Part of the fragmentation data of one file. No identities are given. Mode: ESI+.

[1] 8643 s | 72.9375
41.0382 3
43.0184 3
45.0340 17
55.9347 86
56.9336 1
56.9646 2
72.9373 100

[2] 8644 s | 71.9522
40.0703 2
42.0342 5
44.0494 1
53.0388 2
55.0541 5
55.9346 3
55.9566 22
57.0583 4
70.0643 5
71.9519 100

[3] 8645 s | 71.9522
42.0417 2
43.0541 4
44.0494 7
55.0535 6
55.9345 13
55.9571 21
56.0481 2
57.0577 16
70.0659 5
71.9520 100

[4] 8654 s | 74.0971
42.0345 2
44.0499 31
45.0575 4
46.0654 100
74.0965 13

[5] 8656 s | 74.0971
44.0502 31
45.0575 6
46.0656 100
74.0969 20

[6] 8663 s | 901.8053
46.0653 16
55.0546 3
95.0847 5
601.5193 39
602.5209 100
603.5351 31
604.5359 39
605.5366 5
884.7712 9
901.8020 52

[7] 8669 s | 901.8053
46.0659 13
266.2546 4
339.2875 3
601.5176 45
602.5209 100
603.5317 30
604.5369 39
605.5386 4
884.7743 12
901.8032 51

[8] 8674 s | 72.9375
41.0384 7
43.0185 3
44.0497 5
45.0333 23
46.0647 1
55.9346 98
56.0507 2
72.9371 100

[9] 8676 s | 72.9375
41.0379 4
42.0426 2
43.0181 10
44.0492 4
45.0336 20
55.9347 100
69.9356 2
72.9370 93

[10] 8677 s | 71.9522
42.0346 6
44.0497 10
55.0554 1
55.9572 16
56.0494 8
56.9652 7
57.0580 4
71.9523 100

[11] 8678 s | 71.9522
40.1073 1
41.0394 10
42.0342 23
43.0173 4
44.0503 25
55.0547 7
55.9351 22
55.9578 15
71.9518 100

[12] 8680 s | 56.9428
41.0384 9
42.0088 5
56.9422 100

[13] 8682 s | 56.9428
41.0396 16
54.9376 10
56.9411 100

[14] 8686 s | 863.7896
563.5017 50
564.5051 100
565.5121 16
577.5203 24
578.5189 46
589.5121 12
590.5192 47
603.5297 15
604.5352 39
863.7864 40

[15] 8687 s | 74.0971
44.0499 36
45.0577 7
46.0655 100
74.0963 20

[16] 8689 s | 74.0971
42.0333 1
44.0499 40
45.0577 6
46.0655 100
57.9343 1
58.0655 2
74.0968 21

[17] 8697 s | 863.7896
563.5049 63
564.5068 100
576.5070 15
577.5136 15
578.5200 27
589.5162 33
590.5182 48
603.5288 17
604.5350 36
863.7834 50

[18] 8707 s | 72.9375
43.0182 9
44.9973 4
45.0341 18
54.9468 2
55.9347 100
58.0603 1
72.9373 90

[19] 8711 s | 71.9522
40.0085 2
42.0331 7
44.0498 26
55.0539 9
55.9343 10
55.9574 8
56.0491 10
57.0558 3
70.0664 4
71.9520 100

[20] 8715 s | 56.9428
55.9346 100
55.9675 1
56.0509 11
56.5020 1
56.9424 37
56.9637 8
57.0343 2

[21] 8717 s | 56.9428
40.0266 4
42.0104 6
56.9420 100

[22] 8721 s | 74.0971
42.0342 3
42.0413 1
44.0501 37
45.0581 7
46.0655 100
74.0966 17

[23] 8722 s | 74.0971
44.0501 33
45.0577 11
46.0658 100
74.0969 26

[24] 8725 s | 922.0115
789.9934 1
922.0084 100

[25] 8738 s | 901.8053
263.2359 3
264.2397 2
339.2888 3
601.5176 41
602.5212 100
603.5306 27
604.5370 44
605.5399 3
884.7751 10
901.8024 47

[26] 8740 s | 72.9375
41.0394 3
42.0345 2
43.0183 8
43.0361 3
45.0339 17
46.0647 3
55.9346 91
72.9370 100

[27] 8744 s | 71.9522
42.0351 15
43.0178 3
44.0504 26
55.0533 3
55.9344 14
55.9566 15
56.0497 3
71.9516 100

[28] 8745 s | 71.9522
40.1534 4
41.0257 2
42.0335 18
44.0499 34
55.9341 3
55.9571 4
56.0493 20
56.0772 1
57.0569 16
71.9514 100

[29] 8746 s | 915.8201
46.0649 5
97.0993 4
616.4728 2
633.5490 2
769.9701 3
780.7486 2
833.8772 2
881.7466 2
883.9199 2
915.8188 100

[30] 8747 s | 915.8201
59.0485 2
222.8577 3
502.3239 3
601.5199 3
603.5336 2
604.5309 3
654.5602 3
710.9658 2
770.6760 2
915.8164 100

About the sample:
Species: Homo sapiens
Mass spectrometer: 6545 Q-TOF LC/MS
Dose: 40 uL injection
Data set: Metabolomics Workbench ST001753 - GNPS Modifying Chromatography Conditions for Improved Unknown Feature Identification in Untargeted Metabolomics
